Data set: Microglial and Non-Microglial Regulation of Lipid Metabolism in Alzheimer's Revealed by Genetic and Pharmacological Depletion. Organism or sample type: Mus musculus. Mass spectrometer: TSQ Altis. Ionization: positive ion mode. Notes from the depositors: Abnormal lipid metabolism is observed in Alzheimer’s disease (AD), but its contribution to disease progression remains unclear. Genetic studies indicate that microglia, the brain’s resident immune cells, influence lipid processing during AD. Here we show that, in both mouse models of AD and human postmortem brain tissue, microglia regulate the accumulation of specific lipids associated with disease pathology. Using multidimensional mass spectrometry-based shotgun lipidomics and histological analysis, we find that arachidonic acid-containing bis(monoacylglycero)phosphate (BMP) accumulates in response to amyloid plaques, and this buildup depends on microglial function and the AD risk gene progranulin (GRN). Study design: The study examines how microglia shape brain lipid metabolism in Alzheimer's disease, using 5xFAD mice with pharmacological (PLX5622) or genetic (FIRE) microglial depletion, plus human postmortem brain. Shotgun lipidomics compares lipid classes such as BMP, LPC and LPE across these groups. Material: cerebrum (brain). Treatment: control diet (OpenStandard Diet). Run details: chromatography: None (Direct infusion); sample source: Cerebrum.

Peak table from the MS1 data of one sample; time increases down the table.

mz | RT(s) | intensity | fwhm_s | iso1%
922.5 | 48 | 2.5e5 | 290 | -
977.3 | 48 | 2.3e5 | 18 | -
663.7 | 48 | 2.2e5 | 13 | -
960.0 | 48 | 2.2e5 | 7 | -
973.3 | 48 | 2.0e5 | 11 | -
985.0 | 48 | 2.0e5 | 19 | -
588.1 | 48 | 1.5e5 | 12 | -
575.6 | 49 | 2.6e5 | 19 | -
661.2 | 49 | 2.5e5 | 274 | -
686.7 | 49 | 2.5e5 | 8 | -
919.8 | 49 | 2.4e5 | 10 | -
560.2 | 49 | 2.2e5 | 35 | -
953.9 | 49 | 2.0e5 | 24 | -
535.7 | 49 | 1.7e5 | 4 | -
598.0 | 50 | 2.8e5 | 19 | -
991.4 | 50 | 2.1e5 | 12 | -
618.9 | 50 | 2.0e5 | 14 | -
554.9 | 50 | 2.0e5 | 12 | -
538.9 | 50 | 1.7e5 | 9 | -
555.9 | 50 | 1.6e5 | 23 | -
716.2 | 51 | 2.6e5 | 10 | -
646.7 | 51 | 2.5e5 | 15 | -
613.1 | 51 | 2.4e5 | 275 | -
955.4 | 51 | 2.2e5 | 260 | -
567.0 | 51 | 2.1e5 | 12 | -
648.7 | 51 | 2.0e5 | 10 | -
893.1 | 51 | 1.8e5 | 8 | -
568.0 | 51 | 1.8e5 | 25 | -
582.6 | 51 | 1.6e5 | 11 | -
578.0 | 51 | 1.5e5 | 9 | -
931.4 | 52 | 2.5e5 | 273 | -
941.0 | 52 | 2.4e5 | 7 | -
633.0 | 52 | 2.1e5 | 269 | -
557.1 | 52 | 1.9e5 | 9 | -
983.2 | 53 | 2.5e5 | 265 | -
925.4 | 53 | 2.4e5 | 5 | -
933.0 | 53 | 2.4e5 | 21 | -
628.6 | 53 | 2.3e5 | 7 | -
954.9 | 53 | 2.0e5 | 10 | -
552.4 | 53 | 2.0e5 | 31 | -
609.9 | 53 | 1.7e5 | 12 | -
662.9 | 53 | 1.7e5 | 10 | -
886.2 | 54 | 2.6e5 | 9 | -
881.3 | 54 | 2.4e5 | 250 | -
586.5 | 54 | 2.2e5 | 16 | -
625.7 | 54 | 2.0e5 | 262 | -
638.5 | 54 | 2.0e5 | 292 | -
704.9 | 54 | 2.0e5 | 8 | -
515.0 | 54 | 1.8e5 | 15 | -
558.6 | 55 | 2.7e5 | 11 | -
957.5 | 55 | 2.2e5 | 271 | -
988.2 | 55 | 2.1e5 | 259 | -
590.0 | 55 | 1.8e5 | 9 | -
565.7 | 55 | 1.6e5 | 10 | -
975.6 | 56 | 2.7e5 | 307 | -
613.5 | 56 | 2.7e5 | 249 | -
521.1 | 56 | 2.4e5 | 23 | -
544.6 | 56 | 2.1e5 | 15 | -
576.1 | 56 | 2.0e5 | 10 | -
523.3 | 56 | 1.4e5 | 8 | -
591.6 | 57 | 2.8e5 | 10 | -
686.3 | 57 | 2.6e5 | 259 | -
961.6 | 57 | 2.2e5 | 265 | -
910.9 | 57 | 2.2e5 | 247 | -
645.9 | 57 | 2.1e5 | 256 | -
511.9 | 57 | 1.5e5 | 30 | -
948.4 | 58 | 2.8e5 | 289 | -
908.3 | 58 | 2.7e5 | 7 | -
657.4 | 58 | 2.6e5 | 254 | -
945.9 | 58 | 2.3e5 | 250 | -
583.8 | 58 | 1.6e5 | 5 | -
612.0 | 58 | 1.3e5 | 248 | -
678.1 | 59 | 2.8e5 | 244 | -
635.3 | 59 | 2.3e5 | 264 | -
543.0 | 59 | 2.3e5 | 12 | -
554.2 | 59 | 2.1e5 | 7 | -
642.3 | 59 | 1.9e5 | 277 | -
514.4 | 59 | 1.7e5 | 13 | -
614.1 | 59 | 1.5e5 | 263 | -
894.8 | 60 | 2.6e5 | 247 | -
609.0 | 60 | 2.4e5 | 269 | -
662.6 | 60 | 1.8e5 | 255 | -
644.2 | 60 | 1.7e5 | 258 | -
664.9 | 60 | 1.6e5 | 258 | -
982.6 | 301 | 2.8e5 | 277 | -
984.3 | 301 | 2.7e5 | 253 | -
609.9 | 301 | 1.7e5 | 272 | -
684.3 | 301 | 1.3e5 | 249 | -
672.3 | 302 | 1.9e5 | 252 | -
628.7 | 302 | 1.8e5 | 263 | -
902.2 | 303 | 2.6e5 | 245 | -
951.5 | 303 | 2.6e5 | 279 | -
996.6 | 303 | 2.5e5 | 279 | -
974.9 | 303 | 2.2e5 | 248 | -
973.5 | 304 | 2.7e5 | 262 | -
874.2 | 304 | 2.6e5 | 249 | -
982.4 | 304 | 2.6e5 | 251 | -
960.2 | 304 | 2.4e5 | 248 | -
938.7 | 304 | 2.4e5 | 273 | -
919.6 | 305 | 2.6e5 | 252 | -
